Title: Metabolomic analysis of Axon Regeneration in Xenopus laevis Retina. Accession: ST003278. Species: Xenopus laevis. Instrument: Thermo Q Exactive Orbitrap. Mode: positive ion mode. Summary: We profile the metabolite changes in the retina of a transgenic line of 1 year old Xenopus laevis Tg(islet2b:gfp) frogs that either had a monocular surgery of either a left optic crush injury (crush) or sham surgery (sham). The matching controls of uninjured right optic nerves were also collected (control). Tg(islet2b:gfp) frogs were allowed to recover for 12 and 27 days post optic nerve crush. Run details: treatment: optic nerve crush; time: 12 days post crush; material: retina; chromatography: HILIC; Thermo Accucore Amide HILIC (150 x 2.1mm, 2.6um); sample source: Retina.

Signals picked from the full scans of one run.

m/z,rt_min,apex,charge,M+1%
124.076,4.62,1.1e5,-,-
131.118,4.62,8.6e4,-,-
358.206,4.62,7.6e4,-,-
322.221,4.63,1.1e5,-,-
79.990,4.67,6.8e5,-,-
120.081,4.69,5.6e5,-,-
197.000,4.69,4.3e5,-,-
206.102,4.69,1.4e5,-,-
260.044,4.69,1.3e5,-,-
571.931,4.69,1.1e5,-,-
140.107,4.69,9.1e4,-,-
540.888,4.69,8.5e4,-,-
148.113,4.69,8.1e4,-,-
284.098,4.70,1.6e5,-,-
238.027,4.74,1.7e5,-,-
207.206,4.76,2.8e5,-,-
148.133,4.76,2.1e5,-,-
148.114,4.76,1.9e5,-,-
253.212,4.76,9.6e4,-,-
82.066,4.77,2.7e5,-,-
151.096,4.77,1.5e5,-,-
164.128,4.77,9.8e4,-,-
84.058,4.79,4.4e5,-,-
90.092,4.81,9.5e5,1,6
75.101,4.81,7.2e5,-,-
133.076,4.81,1.8e5,-,-
136.112,4.81,1.7e5,-,-
110.097,4.81,1.0e5,-,-
98.097,4.81,9.7e4,-,-
104.096,4.83,3.2e5,-,-
132.081,4.83,1.8e5,-,-
108.081,4.83,1.3e5,-,-
192.123,4.84,1.1e5,-,-
118.065,4.84,9.3e4,-,-
79.990,4.86,8.7e5,-,-
101.071,4.86,3.0e5,-,-
76.076,4.86,7.8e4,-,-
120.102,4.88,2.8e5,-,-
77.071,4.88,1.5e5,-,-
83.053,4.88,1.1e5,-,-
130.097,4.88,1.1e5,-,-
258.169,4.88,1.0e5,-,-
83.068,4.88,7.7e4,-,-
208.118,4.90,3.9e5,1,10
134.081,4.90,1.3e5,-,-
112.076,4.90,1.2e5,-,-
182.138,4.90,1.1e5,-,-
240.143,4.90,8.8e4,-,-
278.066,4.91,4.8e5,2,37
232.154,4.91,1.7e5,-,-
164.128,4.91,1.3e5,-,-
279.064,4.91,8.6e4,-,-
178.122,4.91,8.0e4,-,-
294.227,4.91,7.4e4,-,-
284.206,4.91,7.1e4,-,-
570.281,4.93,9.3e5,1,35
105.104,4.93,8.0e5,-,-
497.342,4.93,6.1e5,-,-
542.323,4.93,5.7e5,-,-
412.208,4.93,5.1e5,-,-
240.180,4.93,4.8e5,-,-
337.145,4.93,4.8e5,1,21
301.284,4.93,4.5e5,1,24
152.056,4.93,4.4e5,-,-
97.076,4.93,4.0e5,-,-
422.193,4.93,4.0e5,-,-
544.338,4.93,3.9e5,-,-
542.286,4.93,3.7e5,1,19
462.224,4.93,3.6e5,-,-
82.049,4.93,3.6e5,-,-
352.181,4.93,3.5e5,1,25
199.001,4.93,3.4e5,-,-
296.242,4.93,3.4e5,1,14
382.161,4.93,3.2e5,-,-
137.046,4.93,2.9e5,-,-
304.299,4.93,2.8e5,-,-
520.339,4.93,2.7e5,-,-
502.255,4.93,2.6e5,-,-
135.091,4.93,2.5e5,-,-
237.030,4.93,2.3e5,-,-
88.112,4.93,2.0e5,-,-
254.159,4.93,1.9e5,-,-
342.130,4.93,1.7e5,-,-
521.334,4.93,1.6e5,-,-
246.169,4.93,1.6e5,-,-
246.206,4.93,1.5e5,-,-
570.354,4.93,1.5e5,1,39
318.291,4.93,1.3e5,-,-
502.291,4.93,1.3e5,-,-
184.073,4.93,1.2e5,-,-
75.094,4.93,1.2e5,-,-
200.996,4.93,1.2e5,-,-
144.102,4.93,1.1e5,-,-
344.227,4.93,1.1e5,-,-
326.253,4.93,1.1e5,-,-
440.239,4.93,1.1e5,-,-
384.177,4.93,1.0e5,-,-
154.072,4.93,1.0e5,-,-
576.409,4.93,1.0e5,-,-
278.232,4.93,9.9e4,-,-
316.211,4.93,9.1e4,-,-
468.307,4.93,9.1e4,-,-
83.069,4.93,9.0e4,-,-
173.107,4.93,8.5e4,-,-
528.298,4.93,8.3e4,-,-
206.100,4.93,8.3e4,-,-
248.221,4.93,8.2e4,-,-
286.337,4.93,8.1e4,-,-
300.201,4.93,8.1e4,-,-
183.162,4.93,7.6e4,-,-
109.076,4.93,7.5e4,-,-
155.087,4.93,7.3e4,-,-
100.087,4.95,4.2e5,-,-
115.123,4.95,3.1e5,-,-
266.195,4.95,1.0e5,-,-
388.253,4.95,7.6e4,-,-
175.001,4.95,7.2e4,-,-
500.276,4.97,1.6e5,-,-
146.117,4.97,1.4e5,-,-
212.985,4.97,1.2e5,-,-
360.361,4.97,1.1e5,-,-
880.509,4.97,9.1e4,-,-
156.113,4.97,7.7e4,-,-
263.088,4.97,7.7e4,-,-
205.993,4.97,7.4e4,-,-
173.128,4.98,9.9e5,1,9
137.118,4.98,8.6e5,1,12
196.003,4.98,6.3e5,-,-
91.114,4.98,5.1e5,-,-
130.159,4.98,4.7e5,1,9
114.128,4.98,4.0e5,-,-
256.299,4.98,4.0e5,-,-
182.190,4.98,3.7e5,1,13
332.330,4.98,3.7e5,1,25
265.111,4.98,3.6e5,1,13
196.206,4.98,3.4e5,1,12
324.150,4.98,3.3e5,1,26
329.315,4.98,2.5e5,-,-
298.310,4.98,2.4e5,-,-
168.113,4.98,2.3e5,-,-
485.357,4.98,2.1e5,-,-
153.090,4.98,1.9e5,-,-
806.568,4.98,1.9e5,1,37
732.552,4.98,1.8e5,1,51
760.583,4.98,1.8e5,1,60
203.995,4.98,1.6e5,-,-
217.104,4.98,1.6e5,-,-
590.320,4.98,1.5e5,1,43
545.342,4.98,1.5e5,-,-
543.326,4.98,1.5e5,-,-
176.164,4.98,1.2e5,-,-
322.221,4.98,1.2e5,-,-
300.325,4.98,1.1e5,-,-
240.027,4.98,1.0e5,-,-
182.128,4.98,9.9e4,-,-
138.125,4.98,9.7e4,-,-
227.033,4.98,9.6e4,-,-
498.345,4.98,9.3e4,-,-
178.145,4.98,8.8e4,-,-
326.073,4.98,8.7e4,-,-
620.435,4.98,8.7e4,-,-
548.273,4.98,8.6e4,-,-
834.598,4.98,8.3e4,1,60
758.567,4.98,8.2e4,-,-
592.263,4.98,7.9e4,-,-
140.126,4.98,7.9e4,-,-
546.354,4.98,7.8e4,-,-
521.342,4.98,7.7e4,-,-
518.321,4.98,7.3e4,-,-
524.370,4.98,7.1e4,-,-
121.016,5.07,5.9e5,1,4
112.896,5.07,9.6e4,-,-
606.294,5.07,8.1e4,1,39
137.948,5.07,7.7e4,-,-
88.076,5.11,3.6e5,-,-
122.925,5.12,1.7e5,-,-
233.078,5.12,1.5e5,-,-
289.140,5.12,8.8e4,-,-
90.977,5.18,6.4e5,-,-
95.061,5.18,6.0e5,-,-
81.046,5.18,3.8e5,-,-
106.951,5.18,2.8e5,-,-
96.922,5.18,9.2e4,-,-
182.081,5.19,2.4e5,1,13
176.066,5.19,1.2e5,-,-
121.974,5.19,1.2e5,-,-
258.899,5.19,1.1e5,-,-
190.912,5.19,8.2e4,-,-
120.966,5.19,7.9e4,-,-
102.055,5.21,9.9e5,-,-
113.107,5.25,9.7e5,-,-
150.058,5.25,4.5e5,1,8
273.167,5.25,3.8e5,-,-
182.086,5.25,3.2e5,-,-
204.226,5.25,2.7e5,-,-
145.985,5.25,1.8e5,-,-
103.956,5.25,1.6e5,-,-
144.102,5.25,1.5e5,-,-
188.953,5.25,1.4e5,-,-
104.110,5.25,1.3e5,-,-
256.940,5.25,1.2e5,-,-
147.977,5.25,8.4e4,-,-
104.079,5.25,7.9e4,-,-
104.108,5.26,6.0e5,-,-
104.992,5.26,2.2e5,-,-
146.019,5.33,4.7e5,-,-
211.012,5.33,1.3e5,-,-
105.041,5.33,1.2e5,-,-
167.048,5.33,9.8e4,-,-
188.089,5.33,8.8e4,-,-
254.982,5.33,8.1e4,-,-
162.050,5.33,7.5e4,-,-
118.086,5.42,8.9e5,1,6
172.980,5.42,6.0e5,1,3
122.081,5.42,5.8e5,-,-
232.115,5.42,5.6e5,1,8
240.967,5.42,4.1e5,1,5
143.048,5.42,3.6e5,-,-
242.925,5.42,3.0e5,-,-
106.951,5.42,2.9e5,-,-
126.022,5.42,2.7e5,-,-
182.086,5.42,2.7e5,-,-
169.986,5.42,2.6e5,-,-
215.125,5.42,2.4e5,-,-
174.938,5.42,2.2e5,-,-
135.003,5.42,2.2e5,-,-
148.004,5.42,2.1e5,-,-
323.224,5.42,1.9e5,-,-
217.104,5.42,1.8e5,-,-
294.938,5.42,1.8e5,-,-
308.954,5.42,1.7e5,-,-
255.156,5.42,1.4e5,-,-
173.078,5.42,1.2e5,-,-
237.973,5.42,1.1e5,-,-
188.953,5.42,1.0e5,-,-
376.941,5.42,9.3e4,-,-
140.068,5.42,9.2e4,-,-
176.066,5.42,8.9e4,-,-
196.004,5.42,8.6e4,-,-
144.102,5.42,8.4e4,-,-
182.081,5.42,8.4e4,-,-
362.925,5.42,8.1e4,-,-
310.912,5.42,7.2e4,-,-
305.960,5.42,7.2e4,-,-
199.990,5.44,3.4e5,1,6
173.029,5.44,1.5e5,-,-
214.006,5.44,1.5e5,-,-
223.112,5.44,1.3e5,-,-
106.040,5.44,1.3e5,-,-
83.059,5.44,1.3e5,-,-
176.029,5.44,1.2e5,-,-
157.097,5.44,1.1e5,-,-
146.069,5.44,8.0e4,-,-
104.104,5.56,1.5e5,-,-
121.016,5.58,3.1e5,-,-
87.092,5.58,2.6e5,-,-
81.988,5.58,2.1e5,-,-
74.098,5.58,2.0e5,-,-
86.097,5.58,1.4e5,-,-
106.087,5.59,7.5e5,1,4
76.076,5.59,4.3e5,-,-
97.076,5.59,1.9e5,-,-
310.912,5.59,1.3e5,-,-
88.113,5.59,1.3e5,-,-
75.094,5.59,8.4e4,-,-
273.167,5.61,1.0e6,1,11
172.980,5.61,1.0e6,1,2
240.967,5.61,6.8e5,1,5
242.925,5.61,6.3e5,1,3
182.086,5.61,5.5e5,-,-
215.125,5.61,5.3e5,1,7
118.123,5.61,5.3e5,1,5
217.104,5.61,5.2e5,1,9
97.040,5.61,4.9e5,-,-
135.003,5.61,4.7e5,-,-
169.986,5.61,4.7e5,-,-
100.113,5.61,4.6e5,1,7
106.951,5.61,4.3e5,-,-
196.206,5.61,4.2e5,1,13
255.156,5.61,4.0e5,1,13
130.159,5.61,3.9e5,1,10
174.938,5.61,3.9e5,-,-
114.128,5.61,3.6e5,1,8
182.190,5.61,3.2e5,1,13
294.939,5.61,3.2e5,-,-
90.092,5.61,3.2e5,1,6
143.048,5.61,3.2e5,-,-
111.092,5.61,3.1e5,1,6
265.111,5.61,3.0e5,1,14
88.076,5.61,2.9e5,-,-
323.225,5.61,2.8e5,1,11
148.004,5.61,2.8e5,-,-
150.058,5.61,2.8e5,-,-
222.170,5.61,2.7e5,1,9
82.053,5.61,2.7e5,-,-
116.107,5.61,2.6e5,-,-
126.022,5.61,2.5e5,-,-
308.954,5.61,2.4e5,-,-
202.180,5.61,2.3e5,1,12
278.067,5.61,2.3e5,2,32
173.078,5.61,2.3e5,-,-
125.107,5.61,2.2e5,-,-
129.139,5.61,2.1e5,-,-
176.066,5.61,2.0e5,-,-
196.144,5.61,2.0e5,-,-
313.198,5.61,1.9e5,1,15
160.034,5.61,1.9e5,-,-
256.941,5.61,1.8e5,-,-
188.954,5.61,1.8e5,-,-
216.923,5.61,1.7e5,-,-
140.068,5.61,1.7e5,-,-
138.066,5.61,1.7e5,-,-
137.119,5.61,1.6e5,1,11
251.185,5.61,1.6e5,-,-
80.948,5.61,1.6e5,-,-
138.055,5.61,1.6e5,-,-
237.973,5.61,1.5e5,-,-
196.004,5.61,1.4e5,-,-
376.942,5.61,1.4e5,-,-
120.102,5.61,1.4e5,-,-
362.926,5.61,1.4e5,-,-
233.078,5.61,1.4e5,-,-
250.201,5.61,1.4e5,1,19
144.102,5.61,1.3e5,-,-
204.220,5.61,1.3e5,-,-
146.165,5.61,1.3e5,-,-
185.960,5.61,1.2e5,-,-
271.151,5.61,1.2e5,-,-
158.154,5.61,1.2e5,-,-
176.164,5.61,1.1e5,-,-
324.928,5.61,1.1e5,-,-
127.123,5.61,1.1e5,-,-
162.050,5.61,1.1e5,-,-
352.182,5.61,1.0e5,1,24
182.081,5.61,1.0e5,-,-
186.995,5.61,1.0e5,-,-
139.123,5.61,9.3e4,-,-
194.117,5.61,9.3e4,-,-
289.141,5.61,9.2e4,-,-
213.110,5.61,8.9e4,-,-
305.960,5.61,8.8e4,-,-
192.123,5.61,8.6e4,-,-
392.915,5.61,8.5e4,-,-
164.128,5.61,8.5e4,-,-
322.970,5.61,8.3e4,-,-
187.094,5.61,8.3e4,-,-
141.102,5.61,7.9e4,-,-
254.982,5.61,7.9e4,-,-
188.089,5.61,7.7e4,-,-
261.131,5.61,7.7e4,-,-
258.899,5.61,7.6e4,-,-
444.929,5.61,7.6e4,-,-
134.118,5.61,7.5e4,-,-
120.966,5.61,7.4e4,-,-
378.900,5.61,7.3e4,-,-
194.022,5.61,7.2e4,-,-
390.957,5.61,7.2e4,-,-
81.045,5.68,8.0e5,-,-
204.123,5.68,6.0e5,1,11
146.019,5.68,3.0e5,-,-
568.339,5.68,2.2e5,1,32
82.053,5.68,2.2e5,-,-
199.990,5.68,2.1e5,-,-
179.148,5.68,1.4e5,-,-
211.012,5.68,1.0e5,-,-
176.029,5.68,1.0e5,-,-
157.097,5.68,9.8e4,-,-
223.112,5.68,8.7e4,-,-
214.006,5.68,7.8e4,-,-
240.180,5.68,7.2e4,-,-
87.092,5.70,2.1e5,-,-
115.123,5.70,1.4e5,-,-
173.029,5.70,8.8e4,-,-
146.069,5.70,8.3e4,-,-
102.128,5.73,4.0e5,-,-
100.112,5.73,1.3e5,-,-
522.354,5.75,8.0e4,-,-
138.122,5.80,6.1e5,-,-
118.086,5.80,1.7e5,-,-
590.320,5.80,8.7e4,1,39
154.059,5.86,4.2e5,-,-
337.146,5.86,8.8e4,-,-
97.076,5.86,7.4e4,-,-
132.077,5.93,8.4e5,1,4
154.058,5.93,3.5e5,1,5
304.299,5.93,1.1e5,1,18
342.101,5.93,7.1e4,1,21
332.330,5.94,1.1e5,1,25
79.990,6.01,5.1e5,-,-
86.097,6.01,1.1e5,-,-
102.092,6.01,9.5e4,-,-
113.107,6.12,2.6e5,-,-
86.097,6.12,2.0e5,1,5
154.058,6.12,1.6e5,-,-
102.092,6.21,2.1e5,-,-
232.115,6.21,1.9e5,1,10
154.058,6.21,1.7e5,-,-
217.104,6.21,1.7e5,-,-
83.061,6.21,1.6e5,-,-
102.128,6.21,1.5e5,1,6
